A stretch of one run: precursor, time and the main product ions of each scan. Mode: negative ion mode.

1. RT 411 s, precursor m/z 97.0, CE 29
52.7 28
96.7 999

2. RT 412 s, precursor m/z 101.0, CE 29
72.9 11
73.9 3
81.7 11
100.7 999

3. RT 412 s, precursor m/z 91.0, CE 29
70.9 6
72.0 1
90.8 999

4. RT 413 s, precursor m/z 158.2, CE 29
96.9 6
112.9 21
138.9 18
141.1 6
158.0 999

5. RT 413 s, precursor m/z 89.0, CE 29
74.9 2
88.8 999

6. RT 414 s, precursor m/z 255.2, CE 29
136.9 15
154.9 20
157.0 84
167.1 77
193.0 59
195.1 20
199.0 49
210.9 48
212.7 45
223.6 57
225.2 20
228.0 24
228.8 54
231.9 154
234.2 50
235.1 16
237.2 212
238.3 130
239.3 14
240.0 29
241.0 162
241.9 21
242.6 77
255.3 999

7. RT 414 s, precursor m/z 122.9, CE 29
59.0 19
59.9 45
77.0 11
77.8 45
92.9 20
94.0 8
94.9 13
104.0 57
104.9 122
122.9 999

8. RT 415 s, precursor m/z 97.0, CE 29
52.7 32
96.7 999

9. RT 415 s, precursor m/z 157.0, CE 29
112.9 39
128.0 6
128.9 6
139.0 23
157.1 999

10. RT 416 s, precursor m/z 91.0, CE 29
61.0 1
88.8 15
90.7 999

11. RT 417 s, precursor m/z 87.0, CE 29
85.8 84
86.8 999

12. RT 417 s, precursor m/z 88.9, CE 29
58.9 1
88.8 999

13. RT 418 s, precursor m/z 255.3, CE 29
88.8 35
113.1 40
114.9 13
156.8 27
171.0 15
194.2 45
195.0 73
211.0 26
212.1 10
219.2 28
221.8 19
222.8 58
223.7 48
224.7 39
225.9 61
226.9 34
229.3 19
231.9 51
233.0 22
234.4 123
237.2 275
241.5 107
242.7 153
245.6 154
255.3 999

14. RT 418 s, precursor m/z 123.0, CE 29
58.8 82
59.8 49
61.7 34
78.0 95
80.0 10
89.9 10
93.1 12
94.0 54
96.9 9
103.8 62
104.9 105
122.9 999

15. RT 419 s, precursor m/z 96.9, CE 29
52.7 38
96.8 999

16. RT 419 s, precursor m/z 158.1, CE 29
96.9 6
112.9 15
138.8 20
158.0 999

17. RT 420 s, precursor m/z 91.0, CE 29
59.0 2
88.8 20
90.7 999

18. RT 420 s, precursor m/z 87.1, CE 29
86.0 97
86.8 999

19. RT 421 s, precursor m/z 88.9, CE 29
61.0 1
88.8 999

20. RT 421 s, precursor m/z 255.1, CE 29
80.6 56
150.9 47
155.0 30
210.0 37
210.9 165
212.4 23
219.2 17
222.2 9
227.1 72
228.9 26
232.0 14
233.8 51
235.8 11
237.1 335
238.2 58
241.3 35
242.8 41
244.9 42
246.9 66
255.2 999

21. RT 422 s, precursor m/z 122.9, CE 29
58.9 40
77.8 161
86.0 6
95.0 15
103.8 115
104.8 104
122.8 999

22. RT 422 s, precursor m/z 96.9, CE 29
50.9 1
52.8 24
96.7 999

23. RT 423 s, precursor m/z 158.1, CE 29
111.0 8
111.9 6
112.9 33
113.9 5
138.9 22
158.0 999

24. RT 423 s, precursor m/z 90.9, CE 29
70.7 10
71.9 1
88.7 16
90.7 999

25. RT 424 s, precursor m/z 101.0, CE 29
70.9 1
72.8 13
81.7 16
100.8 999

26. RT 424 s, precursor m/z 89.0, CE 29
58.9 1
88.8 999

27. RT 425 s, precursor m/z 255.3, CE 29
167.0 43
172.1 77
180.9 56
181.9 36
192.0 53
193.1 66
209.2 41
211.1 251
212.9 30
219.1 35
225.1 84
232.9 45
234.1 207
235.2 41
236.2 16
237.1 666
241.2 506
242.0 172
244.6 224
246.4 22
255.3 999

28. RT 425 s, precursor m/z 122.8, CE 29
58.7 26
59.7 67
76.9 27
77.9 58
78.8 43
94.1 19
103.8 112
104.7 118
122.8 999

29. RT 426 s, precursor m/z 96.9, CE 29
52.7 34
96.7 999

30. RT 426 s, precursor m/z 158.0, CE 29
111.0 6
111.9 7
112.9 31
114.1 6
138.9 28
140.9 9
157.9 999

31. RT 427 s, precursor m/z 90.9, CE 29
89.1 32
90.8 999

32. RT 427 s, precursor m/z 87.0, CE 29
85.9 144
86.7 999

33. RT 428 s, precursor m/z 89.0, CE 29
87.6 51
88.7 999

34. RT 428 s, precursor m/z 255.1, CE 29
153.0 35
167.1 128
169.2 48
171.1 18
182.2 65
184.0 55
190.4 28
192.0 47
194.6 21
195.3 80
198.8 28
210.0 194
211.3 126
212.1 33
214.1 21
228.8 28
230.1 16
232.0 60
236.2 31
237.1 269
237.9 118
238.6 24
241.8 312
250.2 84
252.1 19
253.0 32
255.3 999

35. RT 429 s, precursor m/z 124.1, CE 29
59.9 30
61.7 999
79.6 876
94.8 20
103.8 51
104.8 100
105.7 45
123.8 320

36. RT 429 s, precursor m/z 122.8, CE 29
59.6 40
76.9 7
77.9 92
78.9 36
89.9 31
93.9 26
94.9 42
103.8 50
104.8 158
122.8 999

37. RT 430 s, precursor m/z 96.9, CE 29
52.6 32
96.7 999

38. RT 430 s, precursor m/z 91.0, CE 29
88.8 16
90.7 999

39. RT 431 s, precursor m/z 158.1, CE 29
96.9 7
110.9 11
112.9 22
139.0 19
140.9 10
158.1 999

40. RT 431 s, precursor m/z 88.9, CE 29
74.9 1
88.8 999

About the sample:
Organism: Nicotiana tabacum
Method: LC-MS negative ion mode, Thermo LTQ
Material: leaf
Strain: White Burley
Dataset: M-CMV infected Nicotiana tabacum
